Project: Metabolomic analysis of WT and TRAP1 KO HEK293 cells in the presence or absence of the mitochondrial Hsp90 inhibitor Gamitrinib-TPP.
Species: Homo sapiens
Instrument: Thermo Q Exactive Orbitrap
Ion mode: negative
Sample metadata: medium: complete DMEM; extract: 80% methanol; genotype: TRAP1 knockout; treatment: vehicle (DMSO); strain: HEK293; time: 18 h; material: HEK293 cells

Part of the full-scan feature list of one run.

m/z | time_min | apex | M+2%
137.941 | 10.77 | 9.4e4 | -
299.880 | 10.77 | 9.2e4 | -
223.039 | 10.77 | 8.3e4 | -
82.030 | 10.77 | 8.1e4 | -
243.002 | 10.77 | 4.1e4 | -
199.001 | 10.79 | 2.0e5 | -
173.968 | 10.79 | 1.9e5 | -
146.866 | 10.79 | 1.8e5 | -
407.976 | 10.79 | 1.4e5 | -
241.922 | 10.79 | 1.3e5 | -
134.036 | 10.79 | 1.1e5 | -
371.071 | 10.79 | 1.1e5 | -
126.936 | 10.79 | 9.7e4 | -
166.975 | 10.79 | 9.6e4 | -
217.048 | 10.79 | 8.1e4 | -
256.959 | 10.79 | 7.6e4 | -
226.986 | 10.81 | 3.2e5 | -
313.113 | 10.81 | 2.4e5 | -
318.938 | 10.81 | 2.0e5 | -
137.036 | 10.81 | 1.8e5 | -
218.994 | 10.81 | 1.2e5 | -
297.883 | 10.81 | 9.5e4 | -
273.101 | 10.81 | 8.1e4 | -
336.909 | 10.81 | 6.8e4 | -
237.124 | 10.83 | 1.5e5 | -
392.883 | 10.83 | 1.0e5 | -
429.030 | 10.83 | 9.7e4 | -
175.965 | 10.83 | 9.6e4 | -
572.082 | 10.83 | 8.9e4 | -
276.953 | 10.83 | 8.8e4 | -
321.049 | 10.83 | 8.7e4 | -
264.973 | 10.83 | 8.3e4 | -
136.878 | 10.83 | 8.1e4 | -
145.043 | 10.85 | 2.1e5 | -
292.104 | 10.85 | 2.1e5 | -
328.080 | 10.85 | 1.8e5 | -
212.936 | 10.85 | 1.6e5 | -
217.083 | 10.85 | 1.3e5 | -
138.031 | 10.85 | 9.0e4 | -
378.893 | 10.85 | 8.8e4 | -
278.950 | 10.85 | 5.8e4 | -
128.933 | 10.85 | 5.3e4 | -
254.962 | 10.85 | 5.3e4 | -
357.839 | 10.85 | 5.1e4 | -
115.023 | 10.85 | 4.9e4 | -
108.902 | 10.87 | 2.9e5 | -
204.020 | 10.87 | 2.9e5 | -
110.899 | 10.87 | 2.0e5 | -
112.015 | 10.87 | 1.7e5 | -
138.875 | 10.87 | 7.6e4 | -
206.017 | 10.87 | 7.6e4 | -
142.015 | 10.87 | 6.3e4 | -
322.932 | 10.87 | 6.0e4 | -
96.972 | 10.87 | 5.3e4 | -
320.935 | 10.89 | 2.2e5 | -
208.925 | 10.89 | 1.2e5 | -
140.072 | 10.89 | 8.1e4 | -
226.816 | 10.89 | 6.4e4 | -
209.938 | 10.89 | 6.0e4 | -
96.967 | 10.89 | 6.0e4 | -
217.108 | 10.89 | 5.5e4 | -
196.073 | 10.89 | 5.4e4 | -
244.986 | 10.89 | 4.7e4 | -
330.077 | 10.89 | 4.7e4 | -
164.035 | 10.89 | 3.4e4 | -
201.077 | 10.91 | 2.0e5 | -
174.954 | 10.91 | 1.8e5 | -
211.001 | 10.91 | 1.3e5 | -
132.043 | 10.91 | 1.2e5 | -
254.882 | 10.91 | 1.2e5 | -
212.839 | 10.91 | 1.1e5 | -
252.884 | 10.91 | 1.1e5 | -
246.020 | 10.91 | 9.9e4 | -
97.973 | 10.91 | 9.7e4 | -
406.902 | 10.91 | 8.5e4 | -
110.001 | 10.91 | 8.5e4 | -
167.837 | 10.91 | 7.6e4 | -
234.921 | 10.91 | 6.8e4 | -
229.083 | 10.91 | 6.5e4 | -
172.062 | 10.91 | 6.2e4 | -
218.049 | 10.91 | 6.0e4 | -
358.125 | 10.91 | 5.8e4 | -
376.896 | 10.91 | 5.5e4 | -
436.852 | 10.91 | 5.2e4 | -
200.932 | 10.91 | 4.9e4 | -
119.025 | 10.91 | 4.8e4 | -
166.015 | 10.91 | 4.7e4 | -
328.925 | 10.91 | 4.6e4 | -
215.092 | 10.91 | 4.6e4 | -
248.054 | 10.91 | 4.4e4 | -
82.954 | 10.91 | 4.4e4 | -
128.040 | 10.91 | 4.3e4 | -
229.072 | 10.91 | 3.9e4 | -
270.798 | 10.93 | 2.6e5 | -
216.046 | 10.93 | 2.4e5 | -
210.842 | 10.93 | 2.2e5 | -
266.804 | 10.93 | 2.1e5 | -
299.025 | 10.93 | 2.0e5 | -
169.020 | 10.93 | 1.8e5 | -
320.039 | 10.93 | 1.7e5 | -
284.775 | 10.93 | 1.6e5 | -
208.845 | 10.93 | 1.5e5 | -
203.056 | 10.93 | 1.2e5 | -
171.066 | 10.93 | 9.7e4 | -
131.051 | 10.93 | 9.5e4 | -
272.795 | 10.93 | 8.3e4 | -
411.088 | 10.93 | 7.9e4 | -
286.772 | 10.93 | 7.9e4 | -
316.026 | 10.93 | 7.9e4 | -
282.778 | 10.93 | 7.1e4 | -
168.914 | 10.93 | 5.7e4 | -
219.087 | 10.93 | 5.5e4 | -
326.760 | 10.93 | 5.4e4 | -
298.028 | 10.93 | 4.8e4 | -
231.087 | 10.93 | 4.6e4 | -
133.992 | 10.93 | 4.1e4 | -
233.103 | 10.93 | 4.1e4 | -
147.041 | 10.93 | 2.9e4 | -
438.849 | 10.93 | 2.9e4 | -
348.087 | 10.95 | 1.4e5 | -
169.834 | 10.95 | 5.4e4 | -
212.021 | 10.95 | 4.3e4 | -
131.957 | 10.97 | 1.5e5 | -
246.963 | 10.97 | 6.2e4 | -
127.077 | 10.97 | 4.7e4 | -
226.002 | 10.97 | 4.2e4 | -
134.951 | 10.97 | 2.8e4 | -
189.005 | 10.99 | 2.2e5 | -
319.027 | 10.99 | 1.5e5 | -
191.002 | 10.99 | 7.9e4 | -
170.833 | 10.99 | 5.2e4 | -
837.993 | 10.99 | 3.8e4 | -
214.884 | 10.99 | 2.9e4 | -
154.928 | 11.01 | 7.1e4 | -
120.020 | 11.01 | 5.7e4 | -
136.015 | 11.01 | 4.4e4 | -
265.148 | 11.01 | 3.4e4 | -
156.925 | 11.01 | 2.5e4 | -
720.070 | 11.03 | 2.9e5 | 38
576.033 | 11.03 | 1.9e5 | 34
305.012 | 11.03 | 1.0e5 | -
778.033 | 11.03 | 7.8e4 | -
780.030 | 11.03 | 6.4e4 | -
106.041 | 11.03 | 6.1e4 | -
387.041 | 11.03 | 3.9e4 | -
540.054 | 11.05 | 3.1e5 | -
210.939 | 11.05 | 1.2e5 | -
180.088 | 11.05 | 1.1e5 | -
231.099 | 11.05 | 9.5e4 | -
212.887 | 11.05 | 3.5e4 | -
379.101 | 11.05 | 2.9e4 | -
170.013 | 11.05 | 2.8e4 | -
439.006 | 11.05 | 2.5e4 | -
318.077 | 11.07 | 1.8e5 | -
208.927 | 11.07 | 9.5e4 | -
263.125 | 11.07 | 7.4e4 | -
432.129 | 11.07 | 7.1e4 | -
615.242 | 11.07 | 6.9e4 | -
480.991 | 11.07 | 5.3e4 | -
124.991 | 11.07 | 5.3e4 | -
297.973 | 11.07 | 5.0e4 | -
194.989 | 11.07 | 3.9e4 | -
381.047 | 11.07 | 3.6e4 | -
76.781 | 11.07 | 3.2e4 | -
151.051 | 11.07 | 3.2e4 | -
73.570 | 11.07 | 2.7e4 | -
423.032 | 11.09 | 1.4e5 | -
425.029 | 11.09 | 8.4e4 | -
370.110 | 11.09 | 4.4e4 | -
481.080 | 11.09 | 4.1e4 | -
74.962 | 11.09 | 2.6e4 | -
144.981 | 11.09 | 2.5e4 | -
215.056 | 11.09 | 2.5e4 | -
482.987 | 11.11 | 4.4e4 | -
311.168 | 11.11 | 4.3e4 | -
151.061 | 11.11 | 3.7e4 | -
247.990 | 11.11 | 2.8e4 | -
225.099 | 11.13 | 2.6e5 | -
321.130 | 11.13 | 1.6e5 | -
170.997 | 11.13 | 1.3e5 | -
303.997 | 11.13 | 8.5e4 | -
150.023 | 11.13 | 7.4e4 | -
140.012 | 11.13 | 5.1e4 | -
210.921 | 11.13 | 4.3e4 | -
208.009 | 11.13 | 3.2e4 | -
389.118 | 11.13 | 3.1e4 | -
137.987 | 11.13 | 3.0e4 | -
119.031 | 11.13 | 2.6e4 | -
328.024 | 11.15 | 4.9e4 | -
195.906 | 11.15 | 4.3e4 | -
131.986 | 11.15 | 3.9e4 | -
119.947 | 11.15 | 3.9e4 | -
272.007 | 11.15 | 3.5e4 | -
277.911 | 11.15 | 3.0e4 | -
284.990 | 11.15 | 3.0e4 | -
149.061 | 11.15 | 2.6e4 | -
151.026 | 11.15 | 2.5e4 | -
157.087 | 11.17 | 1.2e5 | -
285.987 | 11.17 | 1.1e5 | -
219.953 | 11.17 | 6.8e4 | -
